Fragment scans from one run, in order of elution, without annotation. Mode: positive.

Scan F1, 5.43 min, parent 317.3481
105.0338 14
106.0381 4
118.0003 3
125.0947 3
149.0599 100
150.0640 14
151.1484 3
155.1079 5
161.1315 4
165.1263 4
174.1175 3
210.0991 3
245.2292 4
263.2386 6
264.2510 4
282.2490 4
299.2625 3

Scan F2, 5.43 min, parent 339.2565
212.0855 4
337.1053 100
337.2350 6

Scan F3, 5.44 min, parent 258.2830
97.1037 40
103.0741 35
105.0351 36
113.0579 35
121.1023 38
129.0931 35
136.1187 36
139.0195 35
163.0762 100
164.0779 93
176.9676 36
178.1120 44
189.1091 33
240.2738 40
256.2579 36

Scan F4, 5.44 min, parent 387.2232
107.0483 10
132.0578 6
135.0805 8
145.0692 8
147.0783 12
158.0748 10
173.0946 19
191.1070 100
192.1115 8
229.1065 6
237.1495 46
239.1590 7
245.1589 6
254.2488 9
282.2768 6
313.1932 6
366.1855 6
371.2493 6

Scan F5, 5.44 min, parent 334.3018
105.0340 24
136.1187 5
149.0596 100
150.0633 28
153.1298 4
155.1439 5
189.1704 4
209.1578 4
218.0722 4
219.9847 5
245.2214 7
263.2401 4
281.2422 13
285.2986 5
291.1817 4
299.2581 6
332.1933 5
332.3175 9

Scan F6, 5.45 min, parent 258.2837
103.0740 27
105.0363 38
111.0816 25
113.0621 32
123.1199 25
129.0208 27
131.1067 24
159.1414 29
163.0750 100
166.0620 28
167.0686 33
177.1607 34
189.1621 25
207.1413 27
217.0868 49
218.0164 35
243.0869 27
243.1985 25

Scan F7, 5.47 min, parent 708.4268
101.0594 35
111.0450 56
112.0513 27
129.0529 29
183.0996 25
201.1111 82
202.1142 27
273.1696 90
274.1809 27
401.2172 100
441.2095 26
473.2762 85
601.3185 71
602.3270 39
673.3785 86
691.3926 44
692.3935 27
708.4170 90

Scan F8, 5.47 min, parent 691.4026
101.0611 12
111.0450 30
129.0535 22
183.0975 12
201.1116 37
217.1572 8
268.1102 8
273.1707 100
349.2655 8
401.2179 40
402.2163 10
473.2762 34
474.2824 13
601.3237 47
602.3240 10
673.3821 25
674.3806 20
675.3795 9

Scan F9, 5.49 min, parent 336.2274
125.0659 73
150.0677 81
151.1119 73
167.1055 88
177.1106 88
191.0812 100
196.1046 77
204.0259 73
215.1988 73
219.1890 77
239.0434 92
253.2625 81
262.1539 77
283.1804 73
286.1624 81
295.2228 77
312.0756 73
334.1654 77

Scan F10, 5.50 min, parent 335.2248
98.9738 22
123.1190 30
149.0600 63
149.1386 28
150.0602 40
151.0946 21
170.7887 23
189.1649 30
207.0269 21
257.1689 20
321.2634 20
333.1979 100

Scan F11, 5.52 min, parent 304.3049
97.1018 4
105.0677 5
125.0524 4
165.0924 4
184.0025 4
212.2371 14
225.1544 4
249.0780 4
251.2445 5
272.0308 5
285.1172 4
304.3011 100

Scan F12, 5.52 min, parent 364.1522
105.0311 41
105.0708 39
144.0883 36
167.0652 34
205.0977 39
207.1042 34
209.1174 64
248.2065 36
259.2198 34
299.1675 36
306.1096 62
323.1138 62
326.2533 41
341.1274 100
342.1238 36
359.1355 32
360.2103 34

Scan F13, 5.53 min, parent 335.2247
99.0807 28
105.0317 33
126.0995 29
127.1555 26
147.1158 28
149.0579 53
149.1289 28
150.0618 100
171.1006 28
215.1957 28
221.1126 28
236.0892 36
246.1997 31
281.2413 46
282.1974 36
300.2641 29
328.8800 32
333.1980 29

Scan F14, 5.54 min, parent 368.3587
113.0981 14
117.0929 17
149.1314 15
163.0755 12
189.1240 14
193.1341 15
234.1779 12
268.2782 18
295.2022 12
308.1508 12
311.1240 10
326.8714 13
334.2852 14
346.2328 13
350.2430 12
359.1321 12
366.1394 100
366.2274 14

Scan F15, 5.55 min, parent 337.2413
110.1074 58
126.1398 63
135.1208 44
139.1485 49
154.1333 49
159.9752 54
181.0587 54
197.1555 54
279.1923 56
282.2573 44
300.2484 49
312.7220 51
321.2489 86
335.2238 100
335.2964 63

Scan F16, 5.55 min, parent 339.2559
100.1284 5
105.0332 5
105.0678 6
107.0888 7
128.0809 6
141.9604 6
149.0271 7
149.1266 6
177.0947 5
209.1551 5
230.0947 5
232.0410 6
245.2181 5
299.1986 6
317.1185 5
337.1052 100
337.1667 5
337.2307 10

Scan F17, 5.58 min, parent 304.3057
107.0867 26
151.1338 28
211.1320 29
212.2371 100
218.1016 28
229.0945 32
229.2148 31
240.2251 31
289.2174 26

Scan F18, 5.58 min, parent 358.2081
104.0594 11
105.0354 15
107.0456 9
135.0825 24
147.0796 9
161.0943 14
163.0754 74
164.0773 15
167.1372 11
191.1067 100
192.1107 37
198.1225 9
304.1017 9
311.1705 10
317.2808 9
331.1410 9
356.3487 9
358.2103 13

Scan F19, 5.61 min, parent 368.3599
98.9798 24
105.0739 26
109.1020 25
120.1029 24
139.0148 22
192.1103 23
219.9877 23
239.1478 23
265.0653 22
267.1897 26
282.2709 29
298.9372 24
305.1774 26
310.1572 22
323.1801 22
327.1800 23
349.2877 22
366.1373 100

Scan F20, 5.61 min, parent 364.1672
143.0473 53
149.1022 60
161.0078 53
163.0764 65
164.0773 70
165.1001 47
303.1663 53
307.1289 50
312.7958 53
313.1686 68
318.1313 60
325.1411 60
328.2854 63
344.2158 50
350.0498 47
359.1396 60
362.2281 100

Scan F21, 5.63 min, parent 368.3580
106.0543 9
108.0889 8
135.0769 7
149.1350 7
156.1112 7
171.1397 7
187.1441 8
226.1669 8
233.1445 9
252.1087 7
269.1822 9
278.1276 8
278.2271 8
279.0402 8
331.0577 8
351.2619 8
366.1390 49
368.3529 100

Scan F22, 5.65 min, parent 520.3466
104.1066 8
107.0826 5
109.0672 5
117.0921 5
137.0947 5
143.1116 5
155.0821 5
163.0758 8
181.0453 5
184.0735 17
193.1419 5
246.7803 5
259.0822 5
321.1776 5
402.8247 5
507.4846 6
517.2626 5
520.3395 100

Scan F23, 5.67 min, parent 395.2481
163.1466 8
218.1516 8
239.1397 11
305.1532 8
306.1368 7
317.1534 8
325.1340 8
350.1950 8
358.2774 7
388.1882 7
395.2423 100

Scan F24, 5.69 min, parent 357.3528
101.0615 10
163.0761 49
176.0828 9
228.1716 7
236.1229 7
244.1048 7
257.1785 7
274.1928 7
296.2950 100
297.2976 17
305.2469 7
312.2968 7
321.2453 15
325.7868 7
331.8542 7
355.2757 9
355.3649 15
357.3481 54

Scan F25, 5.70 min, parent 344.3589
91.0553 13
105.0331 20
116.0712 13
119.0477 10
149.0634 32
150.0604 18
163.0771 100
165.1258 12
174.1019 14
235.1349 14
311.2192 13
315.2986 11
341.3450 11
342.3621 14

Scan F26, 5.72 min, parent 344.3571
95.0867 13
105.0353 27
111.1152 14
115.0888 15
163.0750 100
163.1161 18
164.0810 14
191.1911 14
211.2043 17
239.1509 14
245.2305 16
254.2410 15
273.1765 15
280.8565 18
311.2191 14
315.3063 22
325.2021 15
342.3577 40

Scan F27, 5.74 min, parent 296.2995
109.0995 55
126.9605 68
133.0993 71
139.1343 61
163.0779 61
203.1066 71
215.0907 77
220.1026 77
221.1125 71
232.0195 68
240.2373 100
253.0787 61
257.2516 100
269.9329 61
273.1361 55
275.1515 61
275.2603 65
279.2412 81

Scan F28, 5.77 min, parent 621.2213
105.0331 7
163.0729 11
221.1067 7
227.1956 17
228.1971 8
291.1920 7
307.2440 8
335.2053 8
336.2691 7
337.1052 100
337.2445 7
338.1115 21
339.1150 7
344.1679 9
371.7534 9
385.6969 8
387.1664 8
512.2927 8

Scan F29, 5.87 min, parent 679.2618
123.0838 6
157.0964 6
189.1129 6
201.1309 6
217.1015 6
335.1862 16
337.1038 100
337.1985 7
338.1086 21
351.1815 6
365.1342 69
366.1393 25
367.1427 10
411.2033 6
605.3771 7
618.3007 6
677.3356 15
677.4008 7

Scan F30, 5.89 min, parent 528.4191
105.0340 15
106.0409 10
108.0579 9
117.0928 10
133.0878 27
177.1125 20
185.1929 17
339.2395 10
353.2163 15
354.1344 16
362.1259 29
366.1332 12
371.2283 20
474.2809 10
511.3818 100
512.3882 53
513.3887 13
526.4010 10

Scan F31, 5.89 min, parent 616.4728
133.0868 14
142.0788 18
177.1157 21
185.1883 15
221.1355 15
222.1440 15
229.2185 31
243.1675 14
276.1715 19
289.2342 17
365.1399 19
443.2905 15
448.1992 15
459.6782 15
460.2948 25
493.3861 17
599.4341 100
600.4354 33

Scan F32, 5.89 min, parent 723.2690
108.0765 5
125.0947 5
192.0854 5
227.1965 5
229.9950 5
263.0751 5
263.1364 5
277.2033 5
307.9796 5
308.8455 5
365.1402 10
381.1104 100
382.1126 32
383.1141 11
385.2661 22
398.2170 5
512.7696 5
541.3023 6

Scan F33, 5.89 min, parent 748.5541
123.0418 66
133.0855 72
135.0838 62
164.0798 100
185.1964 62
221.1391 66
229.2178 97
371.2015 69
375.9703 62
385.1581 66
513.6523 69
537.6082 62
577.8586 69
580.8159 66
647.7563 72
704.1529 66
731.5090 100
746.4451 78

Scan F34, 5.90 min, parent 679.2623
143.0901 7
315.1877 7
335.1801 12
337.1034 100
338.1069 22
339.1017 16
347.2507 7
353.2051 11
355.2055 7
357.3048 10
358.0740 7
365.1363 53
366.1441 14
366.8705 7
506.3296 8
677.0021 8
677.3283 12
677.4263 8

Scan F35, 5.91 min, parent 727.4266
169.1016 8
221.0683 8
306.6937 8
366.1424 8
370.0879 8
381.1125 16
382.1103 17
384.7098 8
385.2656 100
386.2631 11
405.3345 8
423.2521 8
437.2606 8
551.1299 8
694.3695 8
723.4075 8
723.4600 9
725.4233 11

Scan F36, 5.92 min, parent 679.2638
121.0608 5
158.1073 5
169.0809 6
179.1324 4
189.1404 4
207.1186 5
317.1003 6
330.2047 5
335.2491 5
337.1050 100
338.1061 19
339.1483 6
365.1366 52
366.1407 9
367.1392 5
446.7528 5
513.3463 5
663.4455 6

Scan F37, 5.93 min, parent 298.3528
124.1182 28
135.1185 23
153.1249 23
157.1064 23
201.0042 23
237.2209 23
239.1232 23
240.2436 22
256.2770 22
257.2460 100
258.2562 44
261.2211 31
275.2605 17
278.1708 27
280.2305 26
296.2039 30

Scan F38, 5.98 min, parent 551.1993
105.0328 24
149.0605 100
150.0654 15
151.0677 5
163.0728 6
167.1037 5
193.0864 37
194.0912 8
252.1592 5
273.1862 5
309.2089 5
324.2346 4
341.0962 9
385.1285 6
496.8011 4
527.9998 13
549.2886 4
549.3664 5

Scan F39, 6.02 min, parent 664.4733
105.0297 13
111.0481 11
118.0802 9
147.0833 14
161.0910 13
163.0726 11
163.1109 9
177.1127 14
233.1898 17
246.1496 10
319.1923 9
339.2394 11
365.1359 100
366.1367 66
367.1376 9
415.0826 14
647.4360 24
648.4490 25

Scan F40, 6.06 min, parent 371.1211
105.0332 85
106.0370 8
163.0762 100
164.0795 12
185.1263 4
192.0195 4
253.0143 4
263.0030 4
283.2648 4
293.0323 6
299.0006 4
309.0956 23
311.0907 8
323.1118 4
368.1417 9
369.1192 11
369.3495 8
371.1156 89

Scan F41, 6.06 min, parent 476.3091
107.0525 10
119.0476 7
121.0630 6
132.1066 11
135.0796 19
154.0811 6
173.0939 14
186.1122 9
191.1074 100
192.1104 21
194.1107 6
235.1345 7
309.1393 8
309.2084 30
310.2123 8
323.1628 19
346.0222 9
459.2686 7

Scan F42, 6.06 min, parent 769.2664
105.0323 29
160.9903 13
163.0763 13
179.0025 8
181.0615 9
197.0152 14
227.2028 8
270.1488 9
318.1386 10
365.1366 27
367.1413 9
399.1116 11
423.2832 8
427.1073 100
428.1124 26
429.1053 17
445.1172 20
595.1876 9

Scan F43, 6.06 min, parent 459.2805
79.9287 8
105.0335 8
107.0503 12
135.0810 15
161.0945 10
163.0752 19
173.1008 17
191.1067 100
192.1118 28
253.1453 8
285.0872 8
309.1687 8
309.2041 29
310.0496 13
310.2096 8
323.1642 16
338.0507 14
414.0771 17

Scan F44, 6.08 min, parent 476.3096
107.0489 12
135.0805 31
155.0895 7
161.0987 8
173.0987 10
191.0784 7
191.1062 100
192.1131 21
235.1367 6
252.1152 7
253.1418 14
309.2030 41
323.1609 15
325.2703 6
385.2107 8
433.2580 7
437.0932 8
455.3623 6

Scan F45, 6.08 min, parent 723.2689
114.1026 6
366.1376 4
366.1742 3
379.1489 6
381.1102 100
382.1142 26
383.1094 12
384.1166 5

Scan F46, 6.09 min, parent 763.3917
146.9810 4
221.0564 4
321.1429 3
365.1355 16
421.2328 100
422.2350 23

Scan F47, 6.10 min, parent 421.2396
107.0847 48
128.0584 60
135.0399 55
135.1162 48
147.1230 65
181.1015 53
204.1791 48
215.0850 50
223.0503 50
260.1522 55
307.0628 50
319.1002 48
321.1455 100
338.0396 48
389.0817 50

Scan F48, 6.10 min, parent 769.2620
105.0346 15
163.0750 11
178.9950 13
215.0179 11
248.0124 8
321.1455 11
323.0885 12
365.1386 9
366.1354 15
421.2322 25
422.2386 32
423.2360 21
424.2418 12
426.2760 11
427.1046 100
428.1101 48
431.1068 10
445.1180 31

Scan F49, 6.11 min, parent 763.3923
146.9815 3
221.0555 3
321.1449 5
365.1355 12
366.1381 3
421.2325 100
422.2361 19

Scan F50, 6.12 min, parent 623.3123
163.0833 8
185.0367 8
207.0554 8
219.0184 7
227.2023 15
228.2074 12
232.1279 10
243.1581 9
256.1590 8
307.1740 8
365.1355 10
376.1860 8
435.3042 7
439.3579 10
444.2471 7
447.0675 8
453.8484 8
623.3057 100

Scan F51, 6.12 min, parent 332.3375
149.0601 100
153.0658 40
158.0572 42
212.2426 40
269.2440 50
271.2082 42
285.0902 42
293.0450 32

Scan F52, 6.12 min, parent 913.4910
111.0410 9
137.0922 9
201.1145 13
273.1744 9
274.1695 10
303.1869 9
323.2436 9
350.0161 9
365.1363 14
433.0382 9
433.2037 9
441.2104 11
495.2585 12
696.3628 11
716.4081 10
841.4317 10
909.5178 14
913.4781 100

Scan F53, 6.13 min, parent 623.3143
103.0558 33
127.0792 35
129.0546 35
225.1334 41
227.2018 100
228.2031 35
279.2459 38
293.1831 32
294.1712 38
304.1950 32
343.1389 32
353.2147 38
362.1862 32
365.1366 53
366.1454 48
419.2080 33
452.7224 33
595.3176 41

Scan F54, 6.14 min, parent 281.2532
97.1017 39
109.1019 61
119.0878 39
121.1044 44
123.1190 39
125.1309 68
147.1133 37
149.0943 46
175.1464 98
181.1281 61
204.1903 44
205.1951 39
221.1834 73
221.2264 41
222.1809 41
245.2281 88
263.2374 100
279.2293 44

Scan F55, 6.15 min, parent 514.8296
133.0836 26
197.1136 10
199.0470 10
227.2004 100
228.2040 11
245.1401 13
274.1894 10
374.2414 9
503.8285 52
504.3326 25
504.8250 22
505.3325 15
505.3638 10
506.3031 48
506.8102 18
507.3173 19
512.3444 32
512.8467 80

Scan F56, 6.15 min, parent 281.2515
98.1054 51
113.0960 56
123.1190 49
133.1029 90
135.0815 71
139.1141 51
139.1461 49
143.0961 51
154.1327 68
163.1030 49
166.1260 51
171.1474 56
176.1526 61
181.1576 51
221.2280 85
247.1676 49
263.2419 100
265.2563 59

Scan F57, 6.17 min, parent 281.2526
105.0723 28
107.0880 30
111.1172 39
115.0750 25
119.0826 28
133.1027 48
147.1175 43
161.1324 32
179.1443 32
179.1775 34
203.1786 30
219.2132 25
221.2234 36
237.2203 25
245.2259 100
246.2409 27
263.2348 70
264.2340 34

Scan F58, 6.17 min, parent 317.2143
95.0835 32
113.0579 32
115.0761 37
147.1157 34
149.0599 100
150.0602 31
167.1397 32
169.1247 32
176.1512 32
178.0854 34
200.1761 32
221.1893 34
245.2318 58
251.2287 32
264.2404 45
282.2407 34
295.9300 35
305.1390 32

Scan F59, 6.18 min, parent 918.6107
227.1989 42
229.9220 23
236.9576 23
247.9316 23
319.9362 26
321.9314 70
433.9435 23
453.9507 25
543.9572 21
545.9606 40
563.9702 29
565.9622 63
566.9624 25
657.9654 30
677.9717 100
789.9898 81
790.9976 22
918.5985 34

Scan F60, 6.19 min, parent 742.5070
99.0450 16
117.0950 8
173.0828 8
227.2002 100
228.2064 21
287.1484 8
393.2890 7
411.1267 7
430.9021 8
547.2651 9
573.3226 8
683.2291 8
711.7969 8
725.4661 52
726.4714 35
727.4775 11
739.4338 10
740.4542 11

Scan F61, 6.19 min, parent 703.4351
97.1018 8
105.0334 9
161.0986 9
163.0740 32
221.1319 9
255.2340 8
301.0963 9
322.2401 9
342.6830 9
343.1483 10
349.1910 11
365.1351 100
366.1409 12
392.2370 8
403.2396 8
503.2386 9
561.6812 8
586.7822 10

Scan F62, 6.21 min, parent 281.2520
95.0847 29
105.0718 13
109.1045 14
111.1196 13
121.0264 26
125.0280 15
133.1051 24
149.0244 100
150.0240 26
152.0345 13
154.1229 13
165.1282 32
165.1640 27
186.1012 15
219.2160 17
241.1473 13
245.2259 19
263.2345 21

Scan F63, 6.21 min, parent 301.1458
111.0838 60
113.0241 52
129.0931 48
145.1116 58
146.0255 50
157.0616 48
159.9450 55
187.0979 48
215.0996 55
240.2344 65
241.7930 48
245.0754 100
258.2461 40
271.0807 52

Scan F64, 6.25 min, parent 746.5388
115.0430 9
177.1165 11
194.1380 10
227.1998 100
228.2033 41
247.0487 9
255.2335 9
265.1604 10
336.8705 13
337.2037 10
403.2913 11
404.9778 9
511.2441 9
717.2861 9
721.2129 11
729.4976 46
730.5072 23
744.5104 12

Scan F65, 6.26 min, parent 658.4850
133.0879 8
157.1262 8
215.1674 9
227.1999 100
228.2034 21
255.2255 18
256.2279 6
271.2256 10
383.2076 10
403.3000 7
471.3365 6
641.4486 32
642.4536 25
650.9272 7
656.4263 8
656.4691 19
656.9213 7
656.9597 10

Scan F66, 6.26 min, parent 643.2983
105.0359 3
173.0879 3
209.0915 3
227.2018 22
301.1431 6
309.1864 6
327.1586 3
365.1354 100
366.1385 26
367.1050 5
367.1446 6
381.1276 3
429.3706 3
639.3784 4
641.4484 6

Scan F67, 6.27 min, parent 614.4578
130.0752 5
133.0851 5
195.1199 5
209.1231 5
227.2015 89
228.2023 20
255.2312 6
271.2343 5
301.1459 12
315.2561 5
319.1902 6
337.1038 100
338.1073 15
343.0251 5
471.2459 5
597.4246 23
598.4269 6
599.4111 6

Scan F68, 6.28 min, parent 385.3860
160.1285 5
197.1553 6
200.0299 4
211.1463 5
225.0767 4
244.1574 4
265.1719 4
281.2129 4
283.0696 6
290.1477 5
307.0799 6
313.2000 4
324.3254 100
324.8337 4
325.3286 32
326.3349 6
345.1162 5
383.2061 24

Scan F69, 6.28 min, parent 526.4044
123.0881 6
133.0855 9
135.1115 6
227.2008 100
228.2041 18
249.1437 6
295.2224 6
296.1386 8
341.2453 7
381.0720 6
403.2897 6
428.2646 7
451.0953 7
463.3554 7
509.3710 40
510.3663 8
511.3720 12
526.3980 40

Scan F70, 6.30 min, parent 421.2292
141.1135 4
143.1067 4
149.0215 4
165.1332 5
179.8620 4
201.0293 5
227.1999 23
228.2005 7
278.8939 4
279.2227 5
287.2764 4
307.1218 4
320.2801 4
341.0397 4
341.2663 100
342.2683 23
385.3045 5
421.2278 7

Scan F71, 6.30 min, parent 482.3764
105.0749 8
111.1214 7
133.0657 8
177.1103 12
212.1181 7
227.2009 100
228.2014 17
275.0459 8
283.1707 10
291.0255 7
342.1899 8
416.1688 8
439.1749 10
446.3323 7
465.2619 7
465.3462 16
466.3495 11
482.3701 15

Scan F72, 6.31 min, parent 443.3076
145.0109 88
230.2151 96
264.1467 80
265.2497 80
287.1753 100
311.2223 88
351.2112 76
354.1308 80
401.1940 88
409.3145 80
427.3066 76
441.3107 64

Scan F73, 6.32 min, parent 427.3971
324.3263 100
325.3285 29
326.3300 4

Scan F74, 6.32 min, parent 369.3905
141.1136 2
146.0711 3
227.1336 2
237.1872 2
243.0993 3
263.1913 3
268.2664 2
310.9594 2
324.3261 17
325.3281 4
327.2033 3
345.2089 4
351.2225 2
353.2673 3
360.6595 3
367.1444 4
367.3657 2
369.3853 100

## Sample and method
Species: Homo sapiens
Acquired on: maXis
Study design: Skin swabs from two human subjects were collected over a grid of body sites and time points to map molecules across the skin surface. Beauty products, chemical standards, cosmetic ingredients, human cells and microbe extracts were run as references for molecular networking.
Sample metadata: material: skin swab
Title: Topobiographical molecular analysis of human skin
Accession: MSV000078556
